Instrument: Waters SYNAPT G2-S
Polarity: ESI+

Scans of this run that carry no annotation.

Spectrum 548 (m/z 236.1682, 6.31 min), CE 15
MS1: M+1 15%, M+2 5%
Strong: 56.9596	64.0417	67.8954	74.8938	88.9682	121.1494	126.0298	152.9683	155.1449	161.8896	171.8107	187.1563	191.2234	193.9949	224.8114	226.9333
Medium: 70.0119	186.8710

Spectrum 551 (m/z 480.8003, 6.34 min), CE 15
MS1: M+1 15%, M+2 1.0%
Strong: 349.1855	356.7409
Medium: 89.0620	93.0706	100.9947	111.8833	133.0834	165.1266	182.1527	191.0701	218.1082	277.2275	342.7363	348.1193	350.2209	424.2172	434.2451	462.2739

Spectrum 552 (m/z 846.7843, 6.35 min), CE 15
Strong: 86.0967	110.0718	120.0812	129.1031	136.0761	462.3113	778.0869	809.4246	819.7745	830.3542	832.2244	839.8947	839.9615	840.6234	842.4985	842.5818	845.1074	845.1635

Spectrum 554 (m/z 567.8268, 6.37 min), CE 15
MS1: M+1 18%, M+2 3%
Strong: 57.0590	60.0703	60.9296	63.9716	74.0066	82.1064	87.9816	118.9343	126.0329	135.9620	144.8506	181.1405
Medium: 106.9202	126.1398	130.0436	207.7924	239.8808	492.1620

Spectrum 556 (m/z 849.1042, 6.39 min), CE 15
Strong: 110.0719	120.0812	129.1037	136.0761	766.5794	819.4888	828.3104	831.0728	835.9756	840.4429	840.8104	843.4354	844.0763	846.1403	847.1923	847.4844
Medium: 755.3860	843.3013

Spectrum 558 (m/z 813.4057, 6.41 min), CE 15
Strong: 184.0741
Medium: 86.0982	110.0712	120.0817	136.0782	713.3916	715.7208	725.1910	737.8893	739.8099	776.4990	784.5252	786.8011	790.4013	797.5743	798.5633	806.5140	807.4985

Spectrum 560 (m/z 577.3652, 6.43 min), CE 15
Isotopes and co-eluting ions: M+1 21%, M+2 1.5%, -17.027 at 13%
Strong: 50.0286	58.9116	59.9047	74.9082	76.9160	77.0375	80.0502	88.9548	98.0417	106.9859	109.8592	123.0220	130.9818	154.8983	158.8012	206.7990	355.4182	358.1710

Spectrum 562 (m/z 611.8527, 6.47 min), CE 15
Strong: 89.0617	517.3846	593.3418
Medium: 103.0404	111.0432	137.0618	185.0714	201.0209	267.0013	416.2207	434.2614	437.2440	441.0301	471.7768	500.2593	542.2665	587.8127	591.7343

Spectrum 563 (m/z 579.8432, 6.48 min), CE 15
Strong: 89.0599	251.8984	561.7828
Medium: 133.0874	164.0409	167.1067	184.0726	193.0586	294.1724	317.2597	324.2029	349.1280	418.2148	439.7051	508.1527	533.7490	537.2914	565.3234

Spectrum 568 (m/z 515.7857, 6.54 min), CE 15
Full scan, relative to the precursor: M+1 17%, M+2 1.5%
Strong: 89.0594	99.0464	123.1207	163.0339	229.1508	243.1226	321.1311	457.3156	511.7870
Medium: 58.0656	103.0751	238.9971	241.1309	249.1364	303.1813	391.1930	393.2164	485.7874

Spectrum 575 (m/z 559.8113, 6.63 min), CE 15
Strong: 68.9956	89.0608	112.0475	229.1474	246.8898	261.1468	265.7870	338.0822	361.1118	377.1885	387.0289	393.8495	423.2487	467.3278	495.1410	500.1751	510.2889	550.0167

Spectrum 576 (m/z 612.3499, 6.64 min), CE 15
Strong: 177.1163	356.0753	435.2173	437.2321
Medium: 73.0266	111.0444	133.0856	243.1217	261.1369	369.9814	393.2094	393.2159	415.2468	437.2490	507.1167	568.8538	581.3027	595.3193

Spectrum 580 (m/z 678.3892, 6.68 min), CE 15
Strong: 87.0451	162.0796	184.0723	184.0770	392.0891	655.8734	664.3719
Medium: 74.0684	133.0799	133.0874	163.0333	371.2300	389.9661	453.0113	521.6212	573.3781	636.7092	673.1770

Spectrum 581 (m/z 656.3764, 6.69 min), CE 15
Strong: 221.0497	533.1665
Medium: 281.0090	320.0800	343.6944	350.1814	365.0748	365.1614	438.2392	479.2506	485.1044	558.1105	559.7654	577.0639	612.6850
Weak: 236.0616	353.2294	641.2740

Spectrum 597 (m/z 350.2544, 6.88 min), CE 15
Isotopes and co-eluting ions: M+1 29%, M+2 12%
Strong: 87.0633	115.0941
Medium: 59.0331	87.0283	88.0666	89.0432	115.0582	116.0972	133.1066	143.0899	164.0404	165.0473	171.1213	209.1182	233.0751	282.2113	333.2042	335.2097

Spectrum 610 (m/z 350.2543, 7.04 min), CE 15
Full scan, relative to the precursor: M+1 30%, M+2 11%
Strong: 87.0628	115.0939	192.0443
Medium: 59.0313	89.0611	91.0226	105.0381	115.0577	116.0980	133.1050	143.0878	143.0909	163.0261	171.1210	172.1234
Weak: 89.0919	165.0523	236.0928

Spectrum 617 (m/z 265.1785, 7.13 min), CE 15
Strong: 94.0177	98.9846	105.0701	120.0359	123.0454	129.0713	136.0257	159.1203	160.1192	165.9488	183.0099	188.0694	199.1067	223.0963	251.1521	251.1999
Medium: 91.0542	133.1000

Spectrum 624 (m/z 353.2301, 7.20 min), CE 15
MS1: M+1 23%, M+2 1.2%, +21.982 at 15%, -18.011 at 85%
Strong: 338.2149	353.2299
Medium: 69.0454	77.0393	115.0941	118.0731	124.1227	136.9326	139.0012	145.1030	147.0261	153.0557	164.8757	184.0719	198.1114	214.8283	229.8387	335.2185

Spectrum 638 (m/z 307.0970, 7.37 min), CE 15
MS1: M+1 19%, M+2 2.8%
Strong: 97.8999	99.9949	121.0296	213.0546
Medium: 71.9715	75.9168	81.9722	82.0077	93.0346	110.0494	127.9702	154.0881	157.0658	159.1943	165.0498	214.0611	300.2090	307.1013

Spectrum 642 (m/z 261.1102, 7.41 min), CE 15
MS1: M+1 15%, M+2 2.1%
Strong: 132.0828	168.0930	191.0818	207.0336	261.1110
Medium: 82.9589	123.0907	135.0805	135.1193	146.0983	153.0720	161.1349	170.1129	173.1056	201.1631	203.0646	205.0940	218.1284

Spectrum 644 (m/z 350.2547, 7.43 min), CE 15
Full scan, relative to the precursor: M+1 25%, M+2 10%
Strong: 87.0629	115.0943
Medium: 59.0316	61.0107	82.0322	88.0634	89.0429	91.0211	105.0721	115.0577	143.0891	171.1212	278.2231	315.2305
Weak: 73.9391	116.0939	172.9494	350.2533

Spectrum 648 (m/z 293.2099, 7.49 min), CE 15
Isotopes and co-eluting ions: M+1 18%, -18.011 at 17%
Strong: 99.0449	293.2057
Medium: 67.0557	95.0509	95.0863	105.0676	109.0538	109.0665	118.0345	123.0808	135.0797	151.1204	170.0845	194.0601	216.0274	235.2024	267.1238	293.2121

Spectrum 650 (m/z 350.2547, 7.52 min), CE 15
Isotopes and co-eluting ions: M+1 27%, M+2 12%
Strong: 87.0629	115.0948
Medium: 59.0321	89.0425	91.0617	115.0575	116.0961	143.0895	171.1209	350.2536
Weak: 55.9170	88.0633	89.0573	91.0221	105.0742	121.0148	121.0532	199.1026

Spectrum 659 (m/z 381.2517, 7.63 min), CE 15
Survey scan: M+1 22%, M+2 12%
Strong: 72.9874	102.9495	158.1291	164.1072	177.0937	187.0385	204.1389	211.8770	237.1199	239.1637	247.1290	248.1313	249.1208	324.2226	330.2832	340.1301	347.2441	362.2326

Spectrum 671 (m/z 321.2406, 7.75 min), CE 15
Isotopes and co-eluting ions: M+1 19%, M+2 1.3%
Strong: 290.9241	321.2411
Medium: 121.1037	169.0804
Weak: 107.0496	123.0809	133.0765	133.1031	153.0228	165.0546	171.8634	215.0890	232.9252	275.1965	276.9703	281.0334	281.0458	295.7971

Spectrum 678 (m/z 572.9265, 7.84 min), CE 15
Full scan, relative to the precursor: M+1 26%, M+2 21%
Strong: 220.9607	406.6758	435.7618	445.6731	529.2831	534.5093
Medium: 91.9467	247.0610	280.0934	340.9102	387.2418	393.2487	403.1702	404.3009	409.7601	475.2647	481.2251	557.3143

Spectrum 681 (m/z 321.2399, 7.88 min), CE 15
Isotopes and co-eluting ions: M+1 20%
Strong: 321.2385
Medium: 107.0842	135.0789	168.9966	177.1311	219.1015	239.0595	282.0493	303.1063	304.2398
Weak: 111.0625	134.0672	151.0744	193.0684	207.0231	232.0854	237.1195	250.0669

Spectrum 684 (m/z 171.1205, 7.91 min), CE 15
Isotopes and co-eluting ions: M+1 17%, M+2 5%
Strong: 142.0776	155.0820
Medium: 83.0494	93.0566	127.0530	128.0671	129.0670	129.0707	130.0647	132.0554	140.8884	145.0909	152.0594	153.0688	158.0869
Weak: 70.9769	130.0775	143.0743

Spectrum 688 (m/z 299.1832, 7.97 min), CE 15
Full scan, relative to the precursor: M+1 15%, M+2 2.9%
Strong: 299.1817
Medium: 95.0833	104.0318	134.9958	135.1158	145.1017	149.9984	153.0752	161.0268	165.0520	172.1109	175.0772	203.0926	205.0221	261.1431	265.0191	269.2108	283.1133

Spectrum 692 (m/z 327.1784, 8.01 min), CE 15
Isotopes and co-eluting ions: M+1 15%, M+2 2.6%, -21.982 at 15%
Strong: 327.1781
Weak: 54.9801	78.0645	109.0642	137.0957	145.0667	150.9807	153.1073	156.1041	195.1207	216.7673	217.8891	270.8578	274.1936	279.1051	283.7176	301.0827	301.8445

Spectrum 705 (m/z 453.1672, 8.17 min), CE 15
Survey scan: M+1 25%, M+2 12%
Strong: 453.1654
Medium: 93.0703	313.2755	383.1287	437.3080
Weak: 109.1034	146.9935	192.1085	230.1393	251.0827	282.2792	314.2436	353.1659	372.6915	413.2649	423.3965	434.8052	437.3889

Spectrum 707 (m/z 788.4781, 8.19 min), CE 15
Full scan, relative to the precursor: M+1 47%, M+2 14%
Strong: 184.0741
Medium: 185.0758
Weak: 86.0966	185.0808

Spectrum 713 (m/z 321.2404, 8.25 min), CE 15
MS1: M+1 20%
Strong: 321.2400
Medium: 111.0463
Weak: 79.0530	81.0719	95.0583	98.9744	105.0698	106.0736	131.0857	181.0977	187.0978	209.1356	217.1108	241.0941	248.9913	265.1486	281.0504	298.1412

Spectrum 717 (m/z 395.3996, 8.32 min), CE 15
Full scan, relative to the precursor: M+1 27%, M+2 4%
Strong: 357.0230
Medium: 234.1033	358.0265
Weak: 123.1170	213.0539	235.1098	236.1184	256.2654	259.0995	261.1143	298.0404	395.3955	395.4043

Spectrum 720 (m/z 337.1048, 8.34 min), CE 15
Strong: 337.1039
Medium: 69.0466	137.0643	145.1010	159.0922	194.1207	277.1760	319.3141
Weak: 97.0863	100.9720	118.0668	167.0404	170.9938	252.2694	310.1302	316.0145	317.0113	322.3484

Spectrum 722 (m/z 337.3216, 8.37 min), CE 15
Strong: 337.3216
Weak: 52.9203	54.0283	54.9468	91.9972	98.0551	124.9286	166.9136	178.2110	181.1005	194.0033	199.8981	203.9311	239.0386	241.1920	289.6970	321.3228	329.2063

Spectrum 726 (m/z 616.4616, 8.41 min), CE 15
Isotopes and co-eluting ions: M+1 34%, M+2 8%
Strong: 616.4630
Medium: 59.0490	89.0607	133.0849	133.1032	159.1387	161.1157	173.1571	294.7031	305.1340	305.2151	321.2084	357.2007	389.2310	427.2864	471.2755	474.7430	560.3120

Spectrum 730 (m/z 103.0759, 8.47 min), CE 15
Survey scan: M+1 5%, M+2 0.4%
Strong: 101.6414

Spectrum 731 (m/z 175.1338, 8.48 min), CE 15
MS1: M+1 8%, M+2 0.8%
Strong: 93.0565	93.0692	109.0756	117.0471	130.0650	133.0166	134.0685	145.0910	149.0240	164.0346
Medium: 104.0587	108.0795	131.0724	135.0131	141.0676	159.0695	160.1194	164.0426

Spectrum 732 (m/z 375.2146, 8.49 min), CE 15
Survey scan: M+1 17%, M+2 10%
Strong: 375.2117	375.2197
Medium: 98.9847	105.0697	170.9958	175.1116	184.0736	209.1300	215.0501	241.1109	267.9980	294.0900	330.0898	337.1057	350.2375	350.2921	357.1813	358.0914

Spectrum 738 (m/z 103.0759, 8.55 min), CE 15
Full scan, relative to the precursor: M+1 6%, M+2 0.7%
Strong: 77.0388	98.2396

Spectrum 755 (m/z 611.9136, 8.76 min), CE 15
Strong: 87.0450	89.0597	159.1388	184.0748	218.8392	227.1275	345.1885	356.0802	367.3372	414.3551	493.3462	525.0699	537.3202	540.4983
Medium: 109.0985	185.1179	186.1275	568.8024

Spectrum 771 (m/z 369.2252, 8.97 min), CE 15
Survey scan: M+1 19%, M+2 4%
Strong: 369.2252
Medium: 81.0745	105.0730	129.0697	207.1031	211.2645	250.9682	257.2234	273.2597
Weak: 94.0735	107.0878	130.0452	136.1188	146.1035	159.1185	161.1347	254.1166	312.1434

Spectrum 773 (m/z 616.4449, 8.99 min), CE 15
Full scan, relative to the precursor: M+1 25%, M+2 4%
Strong: 89.0613	101.0604	133.0879	335.1266
Medium: 103.0774	143.1069	173.0622	177.1160	184.0759	204.1528	267.1817	359.2641	364.2088	384.3349	499.2510	499.3586	545.3831	616.4417

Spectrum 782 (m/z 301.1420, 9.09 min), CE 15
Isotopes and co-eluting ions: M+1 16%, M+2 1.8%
Strong: 80.1010	91.0565	105.0714	119.0859	129.0742	150.9121	301.1438
Medium: 75.0906	101.9346	112.0245	117.0407	163.0337	182.1866	189.1769	209.8831	219.1745	237.2482	245.7672

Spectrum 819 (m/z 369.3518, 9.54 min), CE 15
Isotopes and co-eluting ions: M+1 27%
Strong: 105.0707	147.1176	161.1330	369.3517
Medium: 81.0707	91.0551	93.0706	95.0860	107.0863	109.1017	119.0860	121.1015	133.1019	135.1175	145.1016	175.1494	215.1804	266.9997

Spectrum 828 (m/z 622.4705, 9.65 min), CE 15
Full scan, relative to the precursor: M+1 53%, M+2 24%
Strong: 622.4694
Medium: 135.0302	173.0451	249.1160	264.2698	383.3315	400.3245	401.3277	490.3732	532.4197
Weak: 118.9984	133.0152	151.0250	215.0924	265.2729	382.3145	415.3173	491.3693

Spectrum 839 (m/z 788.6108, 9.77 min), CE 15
Strong: 184.0740
Medium: 185.0772	788.6115
Weak: 86.0968	125.0007

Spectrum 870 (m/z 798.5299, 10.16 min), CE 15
Strong: 184.0742	738.4526	798.5280
Medium: 89.0606	737.4526	739.4506
Weak: 154.1117	354.2349	367.3341	369.3542	383.3269	657.4511	737.4415	739.4656	740.4681	741.4594	796.5126	796.5260

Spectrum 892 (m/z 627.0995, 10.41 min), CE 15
Strong: 266.9998	281.0516	355.0702
Medium: 207.0330	223.0649	265.0200	267.9984	282.0522	341.0178	356.0695	357.0686	371.1008
Weak: 73.0479	208.0338	225.0419	283.0473	369.3514	429.0919

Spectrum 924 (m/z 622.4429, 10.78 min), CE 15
Strong: 264.2646	264.2705	383.3286
Medium: 89.0596	157.1034	187.1454	252.2699	265.2726	325.2180	369.3498	383.3377	405.3201	441.1209	565.2578	604.6119	605.6067	607.4766	622.4418

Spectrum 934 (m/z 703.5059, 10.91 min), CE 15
Strong: 184.0740
Medium: 207.0330	223.0648	266.9988	281.0515	282.0517	341.0168	355.0703	356.0728	703.5087
Weak: 86.0971	267.9974	342.0184	343.0173	357.0696	371.1020	383.3315	429.0910

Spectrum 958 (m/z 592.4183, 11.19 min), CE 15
Strong: 383.3311
Medium: 89.0614	133.0864	145.1048	155.1814	159.1182	232.1386	250.1565	280.9616	307.1838	358.7698	367.3384	368.3398	370.3582	384.3290	384.3418	574.5232	577.4554

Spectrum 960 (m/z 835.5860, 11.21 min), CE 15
Strong: 184.0742
Weak: 86.0972	125.0006	185.0779	835.5743

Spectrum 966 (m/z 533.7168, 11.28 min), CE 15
Strong: 281.0530	487.8492
Medium: 89.0594	153.0909	183.0790	183.1377	201.1097	235.1200	293.1397	326.9668	361.9631	369.2567	379.1120	383.3373	393.3152	399.2688	479.3620	503.2929

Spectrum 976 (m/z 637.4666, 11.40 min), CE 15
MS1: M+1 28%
Strong: 73.0297	89.0608	117.0921	133.0859	369.3496	383.3272	383.3347	423.2565	637.4621
Medium: 120.0835	121.1000	147.1230	245.2268	264.2706	493.3690	521.4227	575.4881	628.9584

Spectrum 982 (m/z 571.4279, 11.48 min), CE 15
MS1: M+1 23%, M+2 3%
Strong: 105.0695	171.1190	367.3271	367.3370	370.3552	457.3658	471.3018	527.3647	571.4304
Medium: 81.0716	110.1070	183.1246	307.1121	363.1677	369.3464	383.3209	528.3856	537.3226

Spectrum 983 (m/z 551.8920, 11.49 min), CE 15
Strong: 266.9998	281.0527	355.0701
Medium: 207.0328	208.0333	221.0853	223.0641	225.0425	265.0194	267.9993	282.0549	285.0100	299.0622	341.0170	356.0717	357.0697	371.0992	383.3326

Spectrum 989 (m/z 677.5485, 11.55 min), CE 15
Strong: 383.3304
Medium: 384.3347
Weak: 369.3537

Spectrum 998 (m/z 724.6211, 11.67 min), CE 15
Strong: 724.6140	724.6314
Medium: 89.0616	133.0868	357.1997	357.2089	367.3387	369.3464	369.3580	370.3587	383.3273	384.3357	457.3703	539.3311	542.4890	622.1945	691.6956	701.8867
